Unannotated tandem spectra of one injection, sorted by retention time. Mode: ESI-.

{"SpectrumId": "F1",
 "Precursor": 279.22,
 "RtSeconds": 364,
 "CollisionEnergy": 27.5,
 "peaks": {"234.29": 7.87,"243.26": 3.63,"259.26": 5.56,"261.15": 100.00,"262.28": 11.44,"279.27": 5.62}}

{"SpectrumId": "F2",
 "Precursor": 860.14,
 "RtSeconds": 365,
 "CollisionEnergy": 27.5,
 "peaks": {"391.35": 10.21,"553.40": 16.06,"581.25": 15.82,"699.58": 28.52,"725.45": 100.00,"726.38": 14.97,"727.70": 8.51,"769.74": 11.05,"784.59": 92.68,"798.58": 23.93}}

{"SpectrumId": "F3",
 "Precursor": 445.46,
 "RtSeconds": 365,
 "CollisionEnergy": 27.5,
 "peaks": {"190.98": 8.41,"295.22": 4.57,"313.22": 100.00,"314.25": 23.17,"331.28": 3.66,"415.34": 31.54,"416.35": 10.08,"427.39": 12.99,"428.40": 3.78}}

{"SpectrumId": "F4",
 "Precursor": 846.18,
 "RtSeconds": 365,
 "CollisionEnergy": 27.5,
 "peaks": {"699.40": 36.06,"725.50": 93.75,"726.46": 20.70,"769.48": 12.04,"770.55": 2.12,"784.61": 100.00}}

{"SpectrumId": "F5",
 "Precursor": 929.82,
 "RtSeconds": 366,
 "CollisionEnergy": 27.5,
 "peaks": {"674.57": 18.31,"764.56": 17.25,"765.57": 20.23,"766.55": 100.00,"767.53": 23.40,"780.79": 16.43,"794.65": 24.91,"808.75": 21.03,"852.42": 22.44,"866.89": 24.48}}

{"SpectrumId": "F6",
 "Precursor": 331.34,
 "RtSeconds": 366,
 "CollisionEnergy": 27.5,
 "peaks": {"313.32": 100.00,"314.25": 16.43,"331.29": 3.56}}

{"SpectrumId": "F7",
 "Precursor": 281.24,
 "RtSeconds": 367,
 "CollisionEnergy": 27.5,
 "peaks": {"110.98": 3.78,"195.16": 4.38,"222.30": 4.53,"237.11": 12.88,"248.00": 9.49,"251.31": 3.32,"262.17": 91.21,"263.20": 83.06,"264.21": 13.95,"281.17": 100.00}}

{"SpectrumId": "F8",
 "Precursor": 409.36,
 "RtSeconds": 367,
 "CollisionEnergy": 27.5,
 "peaks": {"335.25": 100.00,"336.24": 22.95,"349.35": 2.82,"352.35": 4.76,"391.28": 11.43,"392.41": 3.72}}

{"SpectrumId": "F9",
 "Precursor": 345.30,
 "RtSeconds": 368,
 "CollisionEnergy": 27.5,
 "peaks": {"313.43": 100.00,"314.33": 12.85,"331.33": 3.36}}

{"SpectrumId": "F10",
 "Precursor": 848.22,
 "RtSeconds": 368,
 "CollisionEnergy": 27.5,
 "peaks": {"699.49": 44.90,"700.53": 16.24,"725.49": 100.00,"726.49": 60.94,"727.48": 10.60,"769.46": 11.80,"770.53": 7.90,"784.45": 91.06,"785.50": 45.12}}

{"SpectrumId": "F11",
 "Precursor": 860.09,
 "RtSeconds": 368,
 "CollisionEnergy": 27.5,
 "peaks": {"283.17": 59.52,"419.26": 50.68,"581.27": 88.67,"582.39": 49.83,"699.30": 44.80,"725.70": 74.61,"727.72": 73.63,"770.67": 57.47,"784.49": 100.00,"815.18": 44.65}}

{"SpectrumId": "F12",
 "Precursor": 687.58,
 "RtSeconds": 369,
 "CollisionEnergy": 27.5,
 "peaks": {"281.36": 29.10,"365.25": 100.00,"366.34": 18.27,"393.10": 63.53,"526.63": 20.95,"626.45": 65.04,"627.58": 23.52,"628.71": 17.79,"644.70": 32.79,"645.75": 18.46}}

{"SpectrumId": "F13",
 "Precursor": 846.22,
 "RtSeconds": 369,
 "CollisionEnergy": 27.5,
 "peaks": {"699.46": 38.96,"725.55": 98.34,"726.45": 19.93,"769.54": 14.17,"770.58": 2.17,"784.54": 100.00}}

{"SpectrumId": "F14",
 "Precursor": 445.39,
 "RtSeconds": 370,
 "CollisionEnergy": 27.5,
 "peaks": {"177.16": 2.18,"191.07": 9.78,"295.26": 4.53,"313.25": 100.00,"314.33": 18.38,"331.29": 3.91,"415.35": 33.40,"416.40": 10.72,"427.41": 12.01,"428.35": 4.06}}

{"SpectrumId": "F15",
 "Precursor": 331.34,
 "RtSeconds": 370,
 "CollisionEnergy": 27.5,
 "peaks": {"313.38": 100.00,"314.28": 16.11,"331.30": 3.11}}

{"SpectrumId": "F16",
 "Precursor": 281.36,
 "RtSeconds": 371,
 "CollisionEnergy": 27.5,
 "peaks": {"83.08": 5.64,"233.27": 4.72,"238.14": 5.11,"244.18": 7.87,"245.27": 4.99,"262.16": 78.71,"263.26": 100.00,"264.17": 26.76,"265.03": 7.19,"281.33": 78.76}}

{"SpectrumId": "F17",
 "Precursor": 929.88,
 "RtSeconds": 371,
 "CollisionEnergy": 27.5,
 "peaks": {"766.51": 33.50,"767.56": 100.00,"770.21": 21.00,"781.33": 21.95,"829.93": 28.47,"838.66": 33.30,"866.76": 26.59,"886.81": 20.15,"908.01": 24.45,"911.47": 34.72}}

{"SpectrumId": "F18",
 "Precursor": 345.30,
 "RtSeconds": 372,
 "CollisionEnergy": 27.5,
 "peaks": {"313.29": 100.00,"314.29": 20.52,"331.33": 4.86}}

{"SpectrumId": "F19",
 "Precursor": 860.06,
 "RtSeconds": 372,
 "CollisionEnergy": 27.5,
 "peaks": {"283.32": 100.00,"419.37": 75.59,"577.01": 32.86,"581.37": 80.08,"725.70": 27.93,"727.77": 91.16,"728.73": 32.67,"769.63": 46.36,"770.65": 53.81,"784.49": 65.28}}

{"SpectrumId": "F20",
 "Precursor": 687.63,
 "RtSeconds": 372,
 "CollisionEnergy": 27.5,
 "peaks": {"281.27": 26.56,"365.24": 90.87,"366.25": 13.67,"393.22": 90.23,"626.54": 100.00,"627.63": 35.55,"644.46": 72.27,"645.57": 22.36,"669.50": 21.69,"687.32": 20.69}}

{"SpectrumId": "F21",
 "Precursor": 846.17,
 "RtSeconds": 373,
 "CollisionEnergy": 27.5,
 "peaks": {"699.41": 34.94,"725.47": 97.71,"726.45": 20.74,"769.48": 12.56,"770.63": 2.12,"784.50": 100.00}}

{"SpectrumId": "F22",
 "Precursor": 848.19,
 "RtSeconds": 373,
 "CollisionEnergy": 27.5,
 "peaks": {"685.62": 2.11,"699.43": 40.55,"700.46": 14.44,"725.56": 100.00,"726.54": 60.16,"727.42": 9.61,"769.49": 9.68,"770.48": 6.62,"784.56": 93.41,"785.49": 45.56}}

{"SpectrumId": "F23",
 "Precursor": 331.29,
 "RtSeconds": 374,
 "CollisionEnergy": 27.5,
 "peaks": {"313.28": 100.00,"314.33": 23.78,"331.28": 4.53}}

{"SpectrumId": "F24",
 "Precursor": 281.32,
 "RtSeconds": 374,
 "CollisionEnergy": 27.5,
 "peaks": {"127.05": 6.38,"155.00": 6.70,"182.25": 4.83,"220.13": 6.98,"224.08": 6.71,"236.90": 12.78,"262.15": 75.05,"263.22": 100.00,"264.29": 28.32,"281.23": 82.08}}

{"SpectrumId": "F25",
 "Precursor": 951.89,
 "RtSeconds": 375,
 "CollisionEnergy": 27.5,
 "peaks": {"676.18": 33.79,"677.64": 30.71,"685.19": 100.00,"803.30": 31.64,"907.23": 38.45,"908.29": 46.73,"919.13": 96.44,"919.90": 96.14,"932.35": 31.18,"942.02": 83.11}}

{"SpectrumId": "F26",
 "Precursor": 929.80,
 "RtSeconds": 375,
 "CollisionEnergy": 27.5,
 "peaks": {"782.80": 3.92,"793.83": 3.77,"824.74": 100.00,"825.75": 17.24,"855.40": 2.97,"861.66": 4.92,"866.19": 7.32,"897.27": 7.35,"898.17": 7.51,"911.91": 9.12}}

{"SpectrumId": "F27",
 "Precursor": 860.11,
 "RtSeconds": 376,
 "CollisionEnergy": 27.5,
 "peaks": {"419.28": 16.49,"581.25": 38.55,"699.60": 24.10,"725.48": 37.94,"726.30": 13.56,"754.71": 98.97,"784.38": 100.00,"798.46": 22.74,"827.86": 19.21,"828.85": 30.47}}

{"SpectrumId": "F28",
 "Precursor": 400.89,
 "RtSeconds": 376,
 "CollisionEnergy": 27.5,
 "peaks": {"294.89": 86.04,"295.88": 4.62,"400.93": 100.00}}

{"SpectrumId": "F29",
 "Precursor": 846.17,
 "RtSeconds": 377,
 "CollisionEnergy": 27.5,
 "peaks": {"699.51": 43.95,"724.79": 9.36,"725.46": 87.21,"726.40": 23.03,"769.43": 14.03,"784.47": 100.00,"804.77": 12.60,"814.18": 7.60,"824.86": 7.27,"825.53": 8.12}}

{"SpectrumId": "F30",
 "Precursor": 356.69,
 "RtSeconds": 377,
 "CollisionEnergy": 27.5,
 "peaks": {"189.04": 3.64,"294.82": 100.00,"310.94": 10.92,"311.82": 12.10,"312.57": 60.06,"313.41": 2.48,"329.02": 2.01,"333.84": 5.83,"338.30": 2.89,"343.88": 3.15}}

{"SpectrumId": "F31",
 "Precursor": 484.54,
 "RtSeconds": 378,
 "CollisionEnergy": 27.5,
 "peaks": {"378.86": 4.96,"380.04": 2.95,"400.86": 5.13,"440.92": 100.00,"442.10": 4.63,"458.93": 3.55,"462.85": 3.22,"467.98": 2.79,"474.26": 2.12}}

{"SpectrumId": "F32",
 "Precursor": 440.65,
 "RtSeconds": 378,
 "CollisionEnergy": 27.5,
 "peaks": {"335.02": 14.86,"378.65": 19.21,"396.02": 2.17,"400.96": 100.00,"408.89": 2.43,"418.24": 3.32,"419.02": 2.70,"422.98": 2.58,"427.95": 3.19,"430.93": 2.76}}

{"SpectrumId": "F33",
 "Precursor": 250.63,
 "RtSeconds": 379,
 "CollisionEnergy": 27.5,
 "peaks": {"136.96": 3.86,"179.02": 9.07,"188.96": 26.37,"203.81": 4.02,"206.68": 100.00,"218.02": 4.66,"220.12": 3.52,"232.82": 5.87,"235.07": 9.64,"250.33": 3.34}}

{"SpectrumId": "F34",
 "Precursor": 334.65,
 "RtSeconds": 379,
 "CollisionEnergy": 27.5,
 "peaks": {"294.99": 100.00,"295.98": 3.76}}

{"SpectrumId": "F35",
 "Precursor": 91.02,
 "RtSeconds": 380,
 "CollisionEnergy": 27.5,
 "peaks": {"58.92": 5.97,"70.95": 5.98,"88.97": 2.51,"90.99": 100.00}}

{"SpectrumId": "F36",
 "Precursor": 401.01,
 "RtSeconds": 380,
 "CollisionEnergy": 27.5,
 "peaks": {"294.95": 75.24,"356.34": 2.66,"357.01": 7.07,"377.95": 5.11,"379.05": 1.96,"382.34": 3.84,"383.07": 11.41,"386.83": 2.21,"391.94": 2.19,"400.97": 100.00}}

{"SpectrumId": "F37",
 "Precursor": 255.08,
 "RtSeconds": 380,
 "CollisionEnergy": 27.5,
 "peaks": {"97.02": 2.15,"180.14": 2.02,"209.79": 2.16,"211.23": 7.56,"222.96": 3.79,"236.82": 100.00,"237.91": 8.13,"245.75": 2.75,"255.20": 36.40}}

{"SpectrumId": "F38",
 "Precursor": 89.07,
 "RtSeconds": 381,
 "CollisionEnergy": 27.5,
 "peaks": {"70.98": 0.61,"88.91": 100.00}}

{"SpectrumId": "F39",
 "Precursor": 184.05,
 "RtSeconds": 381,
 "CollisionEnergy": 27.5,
 "peaks": {"68.99": 11.66,"88.93": 53.22,"97.14": 15.34,"101.07": 12.55,"138.97": 100.00,"140.15": 6.90,"141.10": 10.25,"153.19": 6.43,"155.04": 11.86,"164.88": 57.52}}

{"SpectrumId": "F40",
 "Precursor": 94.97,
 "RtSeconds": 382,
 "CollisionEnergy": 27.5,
 "peaks": {"94.09": 5.36,"94.90": 100.00}}

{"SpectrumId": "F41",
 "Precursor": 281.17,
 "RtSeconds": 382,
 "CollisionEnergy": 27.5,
 "peaks": {"183.89": 4.73,"208.98": 3.95,"236.88": 100.00,"250.93": 10.57,"253.38": 7.44,"254.84": 9.44,"258.84": 5.69,"262.00": 14.59,"262.86": 79.83,"281.30": 13.92}}

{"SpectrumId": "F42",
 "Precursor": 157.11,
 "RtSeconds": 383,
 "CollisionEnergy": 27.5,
 "peaks": {"79.00": 0.98,"111.90": 0.52,"112.85": 3.52,"113.91": 0.95,"115.15": 0.74,"116.04": 0.59,"120.12": 0.52,"138.14": 0.65,"139.07": 4.81,"157.03": 100.00}}

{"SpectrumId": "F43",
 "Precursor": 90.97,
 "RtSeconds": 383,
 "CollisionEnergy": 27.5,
 "peaks": {"58.90": 6.82,"70.94": 6.88,"88.93": 3.59,"91.00": 100.00}}

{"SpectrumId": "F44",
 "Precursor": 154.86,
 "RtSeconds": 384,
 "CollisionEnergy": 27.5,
 "peaks": {"97.01": 2.17,"110.97": 13.71,"125.16": 3.42,"135.97": 7.24,"136.90": 100.00,"137.67": 6.34,"154.92": 41.43}}

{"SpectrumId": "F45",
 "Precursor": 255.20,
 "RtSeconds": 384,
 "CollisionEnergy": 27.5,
 "peaks": {"210.39": 2.83,"236.16": 8.05,"236.88": 100.00,"238.04": 4.40,"255.14": 18.37}}

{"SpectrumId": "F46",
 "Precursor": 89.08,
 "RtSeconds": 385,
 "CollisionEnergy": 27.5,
 "peaks": {"87.92": 5.40,"88.96": 100.00}}

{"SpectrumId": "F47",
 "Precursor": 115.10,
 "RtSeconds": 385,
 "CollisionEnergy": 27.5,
 "peaks": {"70.88": 6.83,"97.03": 4.43,"114.98": 100.00}}

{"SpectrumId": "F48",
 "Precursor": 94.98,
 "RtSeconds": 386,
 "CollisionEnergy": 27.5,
 "peaks": {"94.18": 9.05,"94.87": 100.00}}

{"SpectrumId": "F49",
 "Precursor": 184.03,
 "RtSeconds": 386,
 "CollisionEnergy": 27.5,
 "peaks": {"89.01": 63.38,"101.05": 13.67,"138.99": 100.00,"139.98": 28.54,"153.01": 18.70,"155.03": 16.63,"164.98": 64.89,"165.84": 20.73,"166.99": 14.77,"168.25": 13.83}}

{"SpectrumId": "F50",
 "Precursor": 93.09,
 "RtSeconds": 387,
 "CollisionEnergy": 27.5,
 "peaks": {"92.93": 100.00}}

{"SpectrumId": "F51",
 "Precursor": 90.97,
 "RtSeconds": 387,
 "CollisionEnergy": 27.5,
 "peaks": {"59.07": 6.43,"70.92": 7.27,"88.91": 5.01,"91.07": 100.00}}

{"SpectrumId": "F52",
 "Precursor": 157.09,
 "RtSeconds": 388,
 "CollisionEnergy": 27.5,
 "peaks": {"82.92": 0.84,"92.04": 0.55,"112.89": 8.31,"126.35": 1.29,"128.08": 0.79,"138.05": 0.94,"138.92": 1.85,"139.98": 1.23,"141.07": 1.11,"157.01": 100.00}}

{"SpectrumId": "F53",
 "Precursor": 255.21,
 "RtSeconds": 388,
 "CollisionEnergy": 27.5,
 "peaks": {"211.22": 3.73,"236.08": 7.60,"236.88": 100.00,"237.85": 6.06,"239.09": 2.10,"246.19": 7.28,"247.05": 3.94,"254.94": 11.84}}

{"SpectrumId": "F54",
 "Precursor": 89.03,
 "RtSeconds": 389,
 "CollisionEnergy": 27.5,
 "peaks": {"88.28": 11.19,"88.91": 100.00}}

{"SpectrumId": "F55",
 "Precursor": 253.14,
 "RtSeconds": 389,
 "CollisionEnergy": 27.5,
 "peaks": {"222.83": 4.40,"229.72": 2.92,"230.93": 4.06,"234.18": 21.41,"234.93": 100.00,"235.94": 9.20,"243.04": 5.03,"243.87": 15.95,"244.55": 5.00,"253.11": 9.67}}

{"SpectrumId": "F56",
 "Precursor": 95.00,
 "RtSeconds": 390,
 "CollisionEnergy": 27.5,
 "peaks": {"94.09": 4.64,"94.89": 100.00}}

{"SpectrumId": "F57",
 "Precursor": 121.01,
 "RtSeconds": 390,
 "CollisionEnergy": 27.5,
 "peaks": {"77.01": 3.66,"93.86": 0.55,"120.97": 100.00}}

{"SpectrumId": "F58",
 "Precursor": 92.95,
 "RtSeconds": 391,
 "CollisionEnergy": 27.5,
 "peaks": {"93.03": 100.00}}

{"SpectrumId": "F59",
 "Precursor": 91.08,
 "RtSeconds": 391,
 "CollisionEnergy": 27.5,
 "peaks": {"58.98": 6.45,"70.96": 8.74,"88.97": 3.52,"90.98": 100.00}}

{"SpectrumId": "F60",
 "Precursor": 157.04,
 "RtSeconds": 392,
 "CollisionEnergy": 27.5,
 "peaks": {"85.32": 1.29,"86.00": 1.12,"110.73": 3.31,"113.07": 6.78,"124.04": 1.46,"127.13": 1.08,"130.08": 1.27,"137.97": 1.31,"138.86": 4.99,"156.99": 100.00}}

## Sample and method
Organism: Rattus norvegicus
MS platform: Thermo Q Exactive Orbitrap
Method: negative mode, reversed phase C18-PFP
Material: brain tissue
Run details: chromatography: Reversed phase; ACE Excel 2 C18-PFP (100 x 2.1mm, 2um)
Data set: Cocaine administration and withdrawal
Repository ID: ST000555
